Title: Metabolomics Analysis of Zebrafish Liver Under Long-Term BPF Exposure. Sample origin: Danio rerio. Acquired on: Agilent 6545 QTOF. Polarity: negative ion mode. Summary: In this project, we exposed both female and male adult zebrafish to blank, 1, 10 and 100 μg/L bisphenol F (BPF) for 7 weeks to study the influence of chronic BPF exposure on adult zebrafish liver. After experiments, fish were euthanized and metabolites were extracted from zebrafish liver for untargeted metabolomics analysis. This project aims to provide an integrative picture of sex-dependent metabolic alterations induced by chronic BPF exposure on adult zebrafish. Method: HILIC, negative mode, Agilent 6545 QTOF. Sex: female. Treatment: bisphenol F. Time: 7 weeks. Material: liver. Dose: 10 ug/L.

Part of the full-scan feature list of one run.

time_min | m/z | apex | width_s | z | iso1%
17.40 | 85.0 | 3.5e2 | 51 | - | -
17.43 | 265.0 | 2.5e2 | 7 | - | -
17.53 | 103.0 | 3.9e2 | 51 | - | -
17.58 | 246.0 | 3.0e2 | 29 | - | -
17.73 | 129.0 | 3.2e2 | 6 | - | -
17.75 | 196.0 | 3.0e2 | 11 | - | -
17.86 | 265.0 | 3.0e2 | 17 | - | -
17.90 | 325.0 | 3.1e2 | 28 | - | -
17.98 | 957.0 | 2.6e2 | 9 | - | -
18.03 | 129.0 | 2.8e2 | 14 | - | -
18.16 | 103.0 | 3.4e2 | 26 | - | -
18.21 | 325.0 | 3.4e2 | 52 | - | -
18.30 | 85.0 | 4.0e2 | 79 | - | -
18.48 | 196.0 | 3.4e2 | 9 | - | -
18.51 | 183.0 | 3.3e2 | 38 | - | -
18.53 | 281.0 | 3.8e2 | 294 | - | -
18.55 | 957.0 | 2.8e2 | 13 | - | -
18.80 | 246.0 | 3.3e2 | 65 | - | -
18.85 | 183.0 | 2.6e2 | 10 | - | -
19.06 | 957.0 | 2.4e2 | 13 | - | -
19.21 | 179.0 | 3.0e2 | 5 | - | -
19.26 | 325.0 | 2.8e2 | 20 | - | -
19.31 | 85.0 | 3.8e2 | 10 | - | -
19.36 | 246.0 | 3.6e2 | 28 | - | -
19.40 | 491.0 | 3.1e2 | 31 | - | -
19.40 | 95.0 | 3.0e2 | 20 | - | -
19.43 | 957.0 | 2.8e2 | 18 | - | -
19.43 | 265.0 | 2.7e2 | 9 | - | -
19.48 | 495.0 | 2.5e2 | 5 | - | -
19.50 | 196.0 | 4.1e2 | 69 | - | -
19.60 | 415.0 | 2.5e2 | 6 | - | -
20.03 | 491.0 | 2.8e2 | 31 | - | -
20.07 | 325.0 | 2.9e2 | 4 | - | -
20.10 | 196.0 | 3.8e2 | 13 | - | -
20.27 | 495.0 | 2.5e2 | 9 | - | -
20.32 | 957.0 | 2.6e2 | 37 | - | -
20.43 | 129.0 | 3.3e2 | 15 | - | -
20.57 | 325.0 | 2.5e2 | 20 | - | -
20.63 | 491.0 | 2.8e2 | 23 | - | -
20.67 | 95.0 | 3.0e2 | 18 | - | -
